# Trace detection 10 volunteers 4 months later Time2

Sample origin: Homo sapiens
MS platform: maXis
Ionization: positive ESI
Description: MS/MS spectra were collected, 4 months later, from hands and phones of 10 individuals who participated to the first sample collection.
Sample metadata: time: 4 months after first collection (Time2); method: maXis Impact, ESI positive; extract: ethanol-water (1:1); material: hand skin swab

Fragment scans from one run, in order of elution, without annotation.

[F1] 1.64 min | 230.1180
m/z, intensidade
86.103, 27
105.028, 38
109.062, 39
111.041, 31
116.070, 37
118.107, 35
119.047, 31
124.112, 47
128.968, 33
143.994, 31
154.110, 33
166.088, 27
170.059, 33
172.165, 48
179.032, 23
182.998, 29
183.111, 100
184.127, 10
184.971, 22
185.166, 22
186.006, 31
186.028, 12
193.125, 32
195.105, 36
195.870, 12
199.764, 44
204.791, 23
204.965, 43
206.149, 41
207.156, 9
211.116, 46
212.127, 45
215.126, 33
219.014, 22

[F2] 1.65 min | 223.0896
m/z, intensidade
97.969, 20
132.005, 24
137.060, 21
139.135, 19
141.956, 16
146.067, 16
150.024, 18
153.092, 21
159.964, 17
161.061, 22
165.186, 16
167.074, 25
179.040, 16
182.083, 22
183.104, 27
189.070, 14
191.122, 18
194.103, 15
198.957, 21
200.037, 24
200.975, 21
201.995, 16
205.087, 19
207.107, 25
215.100, 9
217.042, 2
223.092, 100

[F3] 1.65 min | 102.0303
m/z, intensidade
78.982, 9
79.017, 62
84.959, 7
88.023, 100
88.091, 7
91.029, 10
97.027, 43
97.118, 5
100.030, 7

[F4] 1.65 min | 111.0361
m/z, intensidade
78.993, 78
79.014, 65
83.046, 48
87.003, 62
88.023, 60
89.023, 63
90.010, 100
97.030, 60
99.013, 70
99.854, 13
100.033, 88
100.084, 14
101.006, 76
101.110, 31
108.141, 43
111.037, 97

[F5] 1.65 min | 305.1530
m/z, intensidade
107.067, 13
116.069, 14
118.976, 13
124.070, 15
137.061, 16
138.064, 11
144.113, 16
147.004, 12
149.058, 14
156.985, 16
158.996, 16
162.052, 19
164.152, 15
177.046, 14
181.054, 16
187.026, 12
193.084, 11
195.086, 13
197.050, 14
199.064, 14
219.079, 18
220.043, 13
241.086, 13
245.064, 12
246.062, 13
247.065, 12
248.729, 12
259.013, 12
263.142, 11
268.065, 16
271.114, 14
283.713, 17
289.143, 13
294.105, 16
301.126, 13
305.154, 100

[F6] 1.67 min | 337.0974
m/z, intensidade
82.037, 86
129.049, 64
133.091, 75
134.083, 78
151.040, 74
151.121, 62
169.030, 33
181.054, 71
183.102, 70
184.119, 49
185.074, 49
185.890, 38
189.075, 70
207.085, 38
218.258, 81
223.092, 68
223.145, 54
225.133, 78
237.104, 65
239.014, 67
240.960, 68
245.008, 74
250.072, 68
263.998, 68
274.863, 54
291.955, 62
292.085, 87
295.890, 68
297.041, 77
301.254, 100
312.241, 61
321.220, 57
329.093, 49
335.140, 45
335.176, 54
335.278, 48

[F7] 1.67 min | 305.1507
m/z, intensidade
107.105, 43
125.096, 100
135.050, 46
137.061, 85
138.062, 30
144.080, 34
159.074, 45
167.025, 43
172.060, 42
184.101, 34
191.043, 56
199.877, 32
201.046, 45
206.075, 53
216.029, 40
225.115, 34
227.192, 30
232.023, 43
232.147, 36
235.089, 51
243.223, 29
261.054, 49
263.035, 22
264.073, 25
265.024, 37
267.066, 40
276.108, 43
283.151, 10
284.059, 34
287.167, 21
289.150, 39

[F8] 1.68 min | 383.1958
m/z, intensidade
109.068, 31
135.972, 21
179.000, 26
183.097, 58
184.071, 21
185.047, 34
213.111, 20
221.077, 34
222.106, 25
223.059, 19
223.093, 100
224.095, 30
225.111, 38
235.062, 31
252.075, 34
254.012, 25
263.019, 36
269.034, 21
281.058, 44
289.028, 20
295.194, 23
296.188, 25
313.207, 30
314.012, 25
314.222, 35
316.213, 27
319.083, 26
319.229, 18
322.752, 25
331.208, 64
353.893, 31
359.252, 23
361.125, 31
363.026, 37
364.317, 30
365.085, 23

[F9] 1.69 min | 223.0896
m/z, intensidade
93.033, 61
97.965, 72
97.991, 84
111.043, 73
119.089, 66
123.083, 92
126.978, 75
133.924, 28
139.960, 53
141.955, 84
143.112, 70
149.017, 59
157.984, 67
160.985, 47
163.116, 67
167.051, 61
179.000, 94
182.118, 97
182.983, 88
183.100, 56
183.993, 41
188.070, 30
188.977, 58
191.128, 73
196.972, 73
198.041, 59
198.144, 92
199.146, 86
201.074, 89
202.024, 72
204.071, 100
205.102, 97
206.124, 72

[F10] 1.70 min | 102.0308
m/z, intensidade
78.890, 14
79.016, 72
79.037, 14
80.015, 11
80.029, 15
82.032, 11
82.088, 11
84.958, 11
88.022, 100
91.027, 27
92.080, 8
97.029, 25
99.022, 9
100.033, 13
100.067, 4

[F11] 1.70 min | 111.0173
m/z, intensidade
79.018, 100
82.018, 50
87.005, 37
88.003, 33
89.003, 45
90.006, 44
91.015, 42
91.019, 35
91.059, 19
97.027, 52
99.013, 40
100.012, 24
100.965, 38
101.009, 47
102.031, 51
106.011, 38
109.025, 47
111.018, 15

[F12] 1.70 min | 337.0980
m/z, intensidade
113.062, 14
158.999, 11
159.104, 9
171.031, 14
179.072, 15
181.079, 13
183.095, 11
189.013, 11
189.084, 8
193.034, 9
193.095, 13
195.075, 13
197.011, 14
203.041, 7
206.089, 14
211.062, 8
217.098, 11
223.088, 15
224.089, 12
237.000, 10
240.068, 15
255.060, 10
257.245, 13
259.084, 19
278.083, 11
279.086, 11
279.126, 8
281.135, 8
287.869, 8
291.211, 14
299.017, 14
305.689, 12
332.794, 15
335.180, 10
335.234, 6
337.102, 100

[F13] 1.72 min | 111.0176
m/z, intensidade
79.012, 27
87.005, 46
88.022, 93
90.004, 56
90.031, 24
96.013, 61
96.944, 36
97.004, 48
97.028, 61
97.955, 34
99.012, 47
99.953, 48
100.009, 100
100.112, 14
101.012, 57
102.946, 23
107.010, 46
107.037, 34
109.018, 49
109.043, 15
111.018, 50

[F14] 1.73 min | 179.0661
m/z, intensidade
98.959, 70
102.946, 60
111.048, 93
120.083, 70
134.037, 77
139.967, 67
145.088, 82
147.046, 53
150.017, 100
156.987, 71
158.951, 58
159.081, 58
159.971, 66
165.816, 74
169.040, 84

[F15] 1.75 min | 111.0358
m/z, intensidade
79.019, 95
87.004, 85
88.021, 59
89.023, 79
97.010, 91
97.031, 100
99.014, 85
99.046, 60
100.011, 88

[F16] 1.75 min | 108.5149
m/z, intensidade
86.869, 71
87.001, 100
97.979, 84

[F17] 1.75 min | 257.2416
m/z, intensidade
85.103, 81
105.032, 67
169.037, 53
170.043, 25
177.939, 29
194.974, 55
197.075, 80
197.184, 68
209.201, 27
213.146, 71
216.014, 51
222.097, 76
224.029, 69
233.064, 77
235.049, 75
236.030, 100
239.150, 77
240.169, 69
253.058, 64

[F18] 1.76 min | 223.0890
m/z, intensidade
84.954, 36
91.980, 52
97.069, 62
98.984, 49
136.942, 46
137.065, 44
141.045, 63
141.957, 100
150.996, 58
154.939, 65
156.977, 70
158.916, 47
158.984, 62
159.104, 22
159.971, 62
165.005, 49
170.945, 46
180.045, 65
180.938, 46
180.997, 79
181.989, 58
182.081, 69
182.995, 58
183.027, 52
183.105, 53
189.073, 61
189.133, 70
198.963, 53
202.043, 58
207.067, 60
211.067, 70

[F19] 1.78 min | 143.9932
m/z, intensidade
84.959, 100
97.099, 25
97.969, 35
99.006, 41
102.952, 30
102.971, 50
104.006, 32
107.082, 36
111.037, 36
114.063, 25
115.960, 15
117.990, 64
118.048, 47
122.019, 67
125.063, 46
125.098, 85
125.984, 47
126.966, 38
127.074, 35
131.003, 27
132.019, 45
143.997, 41

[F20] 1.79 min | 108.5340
m/z, intensidade
87.001, 39
96.010, 55
97.534, 39
98.510, 100

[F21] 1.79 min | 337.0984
m/z, intensidade
103.037, 82
165.056, 68
167.144, 83
173.088, 68
174.991, 64
175.081, 74
176.982, 62
181.091, 80
184.090, 70
195.086, 67
219.055, 97
223.003, 49
223.089, 76
231.090, 58
253.980, 70
259.215, 70
260.855, 52
265.047, 97
273.025, 68
274.065, 70
283.901, 91
293.205, 100
295.007, 64
295.068, 55
298.057, 59
299.206, 53
309.063, 77
311.299, 73
312.997, 64
314.672, 71
316.125, 92
321.148, 76
331.180, 76
331.209, 86
335.154, 80
335.271, 79

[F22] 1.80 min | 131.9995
m/z, intensidade
86.099, 57
88.022, 71
108.985, 35
109.037, 57
110.014, 55
111.019, 57
112.018, 71
113.963, 100
114.112, 47
120.027, 61

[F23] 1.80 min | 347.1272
m/z, intensidade
153.060, 55
154.059, 53
175.057, 50
183.103, 49
184.944, 11
185.080, 100
186.080, 45
187.015, 44
189.895, 15
193.051, 48
193.078, 49
199.061, 25
210.094, 71
217.001, 62
218.076, 38
242.033, 28
247.062, 50
247.128, 37
254.059, 25
263.081, 31
270.126, 40
277.075, 28
281.035, 71
287.113, 28
288.098, 40
289.167, 27
298.989, 22
299.175, 43
303.175, 36
307.047, 40
308.196, 34
308.220, 17
319.072, 73
331.165, 11
331.231, 10

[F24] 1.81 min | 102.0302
m/z, intensidade
78.920, 8
78.986, 7
79.018, 72
80.015, 8
80.027, 11
81.002, 4
82.025, 7
84.012, 7
84.960, 11
88.022, 100
91.027, 7
91.049, 4
97.002, 7
97.028, 13
98.020, 8
98.034, 8
100.031, 15

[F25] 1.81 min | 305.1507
m/z, intensidade
97.942, 30
137.056, 100
137.079, 50
138.065, 39
139.076, 49
145.047, 24
167.069, 30
169.071, 39
173.096, 39
175.134, 41
178.088, 50
189.051, 37
192.051, 49
193.095, 51
205.119, 52
212.109, 32
220.065, 55
222.988, 29
233.146, 45
234.010, 63
242.045, 30
247.015, 31
255.034, 45
263.022, 48
263.129, 34
269.132, 46
281.980, 39
282.050, 55
288.893, 33
297.075, 36
303.116, 41
303.199, 46

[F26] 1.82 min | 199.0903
m/z, intensidade
87.982, 66
89.938, 59
138.057, 87
140.017, 42
155.083, 52
156.977, 38
158.001, 100
158.963, 92
165.084, 54
166.054, 37
166.999, 57
169.069, 27
174.970, 54
175.086, 17
178.157, 62
181.019, 50
181.083, 61
183.105, 33
183.138, 47
185.050, 49
187.023, 47
192.984, 77

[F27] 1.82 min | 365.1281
m/z, intensidade
98.003, 5
111.081, 43
146.050, 38
164.918, 53
165.053, 47
166.958, 30
167.070, 68
186.085, 45
193.075, 41
205.039, 24
205.087, 46
208.062, 58
221.051, 71
225.967, 22
229.074, 63
249.047, 50
253.143, 34
266.770, 21
281.175, 27
283.144, 63
285.032, 36
321.112, 27
323.056, 43
329.155, 43
330.847, 44
334.200, 41
337.208, 62
339.228, 55
345.097, 9
346.089, 23
354.173, 30
357.236, 39
363.186, 26
365.132, 100

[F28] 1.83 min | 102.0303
m/z, intensidade
79.016, 100
84.959, 8
88.022, 90
91.027, 13
93.016, 10
95.116, 9
97.028, 35
100.028, 5
102.033, 14

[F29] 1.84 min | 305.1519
m/z, intensidade
101.945, 70
137.058, 75
143.098, 69
151.008, 100
165.023, 100
174.894, 67
189.010, 70
221.081, 74
227.069, 61
249.094, 93
258.805, 87
264.060, 93
264.911, 84
265.183, 54
275.088, 98
282.050, 57
284.113, 95
287.076, 44
291.079, 66
301.275, 25

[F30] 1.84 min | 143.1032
m/z, intensidade
84.957, 74
85.065, 30
97.100, 35
97.967, 33
100.989, 15
101.031, 38
109.062, 25
113.967, 75
115.965, 38
117.041, 43
123.017, 34
124.878, 9
124.992, 29
125.095, 79
125.985, 53
127.942, 18
143.105, 100
